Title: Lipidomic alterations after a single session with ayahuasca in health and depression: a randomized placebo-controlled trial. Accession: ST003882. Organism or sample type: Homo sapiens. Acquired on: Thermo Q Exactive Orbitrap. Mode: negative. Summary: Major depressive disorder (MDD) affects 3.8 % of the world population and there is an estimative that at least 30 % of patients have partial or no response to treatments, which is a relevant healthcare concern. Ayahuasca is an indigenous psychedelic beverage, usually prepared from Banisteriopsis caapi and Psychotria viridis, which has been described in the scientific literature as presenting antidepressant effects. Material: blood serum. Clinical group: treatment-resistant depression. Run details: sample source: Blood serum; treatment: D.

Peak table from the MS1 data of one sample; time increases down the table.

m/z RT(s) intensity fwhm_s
522.2389 453 9.8e4 5
203.9827 453 8.7e4 18
331.1764 454 1.0e5 15
336.8938 454 8.6e4 21
393.9049 454 8.5e4 21
140.9862 455 9.9e4 31
224.9930 455 9.5e4 18
337.2359 455 1.1e5 5
203.0297 456 1.1e5 23
147.9629 456 1.0e5 31
197.9631 457 1.2e5 18
190.8946 457 1.1e5 12
275.0262 458 9.4e4 22
209.9690 458 3.6e5 31
141.0123 459 2.1e5 21
216.9187 459 1.1e5 27
469.8852 459 1.1e5 19
146.9719 459 9.2e4 16
236.9531 460 1.1e5 21
255.9605 460 9.3e4 16
231.0874 461 8.8e4 11
279.9179 461 1.7e5 6
130.9921 462 1.1e5 30
256.9194 462 9.7e4 29
188.8976 463 1.3e5 13
127.0764 463 8.7e4 15
330.9561 464 1.3e5 39
391.9082 464 4.0e5 27
355.9778 464 3.2e5 30
148.9701 464 1.7e5 32
352.9488 464 8.5e4 27
334.8967 465 1.6e5 27
295.9203 465 1.2e5 24
415.2338 465 9.6e4 10
433.9555 465 9.6e4 10
373.8976 466 1.4e5 14
366.8860 467 2.3e5 34
312.8990 467 1.7e5 52
129.0194 467 9.4e4 30
385.9706 468 1.1e5 24
327.2541 468 9.6e4 30
357.1920 469 1.1e5 13
371.8684 469 1.1e5 24
234.9758 469 8.6e4 16
118.0411 469 9.8e4 105
381.0329 472 1.0e5 7
137.0275 474 4.0e5 219
580.3625 474 1.8e5 15
187.1340 474 9.6e4 33
348.8757 475 1.5e5 28
186.1136 475 9.5e4 57
121.9441 475 3.0e5 50
141.0246 475 1.1e5 24
116.0798 475 8.5e4 13
624.2359 476 1.6e5 40
165.0408 476 8.8e4 9
169.0170 477 8.6e4 11
215.1652 478 1.1e5 12
376.8916 478 8.5e4 16
599.2158 478 1.1e5 22
332.8840 478 1.1e5 24
200.1738 479 1.6e5 66
465.0431 479 1.4e5 6
345.1554 479 1.2e5 24
178.0954 479 1.1e5 40
257.1032 479 1.1e5 27
548.2577 480 2.7e5 54
387.2029 480 9.5e4 27
314.8734 480 8.9e4 7
131.0713 480 8.8e4 9
475.2539 481 1.4e5 7
229.1444 481 1.1e5 32
494.8273 481 8.8e4 22
461.2400 482 1.0e5 9
549.2599 482 9.9e4 13
763.5882 483 3.6e5 28
141.0120 483 2.2e5 7
173.0819 483 1.4e5 25
113.0608 483 1.0e5 22
375.1664 483 9.4e4 23
283.1552 483 9.3e4 10
229.1080 484 1.2e5 16
415.2330 484 1.1e5 16
300.2627 484 1.3e5 30
301.0776 484 1.2e5 35
271.1190 485 1.5e5 32
224.0232 485 1.2e5 17
213.0155 485 1.0e5 30
659.5502 486 3.7e5 21
807.5038 486 2.4e5 7
452.0734 486 1.3e5 17
512.8384 486 9.8e4 40
227.0924 486 8.5e4 13
686.5688 487 4.4e5 27
141.0623 487 1.3e5 5
407.1871 487 1.2e5 6
377.0035 487 1.2e5 8
217.1081 487 1.1e5 13
301.0110 487 1.1e5 7
333.1553 487 1.0e5 5
842.5918 487 4.2e5 43
465.5817 487 1.9e5 5
621.2992 487 1.5e5 12
569.2230 487 1.5e5 22
360.9769 487 1.2e5 16
275.0262 487 1.1e5 15
445.2427 487 1.1e5 10
408.2864 487 9.5e4 4
378.0592 487 9.5e4 4
229.0447 487 8.6e4 40
171.0200 488 1.1e5 10
357.1920 488 9.4e4 10
161.0454 488 9.3e4 15
182.9886 488 9.0e4 26
567.2245 489 2.4e5 32
248.0799 489 1.8e5 14
485.2136 489 1.4e5 9
341.1960 489 1.2e5 4
116.0798 489 1.0e5 13
256.9462 489 9.7e4 4
595.2766 489 9.5e4 7
684.5971 489 4.5e5 13
144.1110 489 2.1e5 27
298.1565 489 1.5e5 21
466.4335 489 1.3e5 19
169.0170 489 1.0e5 7
173.1181 489 9.6e4 10
202.9970 489 9.4e4 7
661.5508 489 9.4e4 13
199.0455 490 2.5e5 7
351.2208 490 1.9e5 21
183.0330 490 1.5e5 23
437.0252 490 1.3e5 16
141.0247 490 1.3e5 14
201.0768 490 1.2e5 24
717.4631 490 1.1e5 5
926.6111 490 1.1e5 7
598.2198 490 9.1e4 25
192.1394 491 1.3e5 28
817.5786 491 1.2e5 7
565.2675 491 1.2e5 8
243.1237 492 1.4e5 27
203.0295 492 1.4e5 21
468.2368 492 1.0e5 4
255.9490 492 9.0e4 25
473.2815 492 1.4e5 7
588.3066 492 1.3e5 21
241.1446 492 1.2e5 35
532.2864 492 1.2e5 16
403.1960 492 1.1e5 7
217.1079 492 1.0e5 6
361.1868 492 9.8e4 27
433.2091 492 8.7e4 16
375.8944 493 1.4e5 37
417.3397 493 1.3e5 18
178.1237 493 1.0e5 34
843.5900 494 3.3e5 36
318.9952 494 1.2e5 35
140.9730 495 1.6e5 23
246.9942 495 1.1e5 13
313.2386 495 1.1e5 4
298.2468 495 1.1e5 6
241.1808 495 1.0e5 25
539.4671 495 1.0e5 9
245.9968 495 9.3e4 6
625.2362 495 8.8e4 6
125.0431 495 1.5e5 8
446.2605 495 1.5e5 17
365.0317 495 1.3e5 14
431.3375 495 1.3e5 4
549.2594 495 9.1e4 8
465.4304 496 3.8e5 18
141.0111 496 3.1e5 7
846.6139 496 2.4e5 20
816.5758 496 1.9e5 18
747.5659 496 1.7e5 25
691.5597 496 1.7e5 4
375.1663 496 1.4e5 14
438.2777 496 1.4e5 29
551.3431 496 1.2e5 11
112.9823 496 1.1e5 11
122.0329 496 1.0e5 7
503.2860 496 9.5e4 4
379.2522 497 2.0e5 30
717.4624 497 1.5e5 7
173.0454 497 1.1e5 10
216.9177 497 1.1e5 28
249.1497 497 1.1e5 9
256.9460 497 9.0e4 8
445.2665 498 2.5e5 12
228.0453 498 2.4e5 30
466.2653 498 1.8e5 9
415.2332 498 1.3e5 14
543.3198 498 1.1e5 12
224.9929 498 1.0e5 4
257.2396 498 1.0e5 35
131.0713 498 1.0e5 14
487.2096 498 1.2e5 15
363.0427 498 1.1e5 4
521.2371 499 5.4e5 51
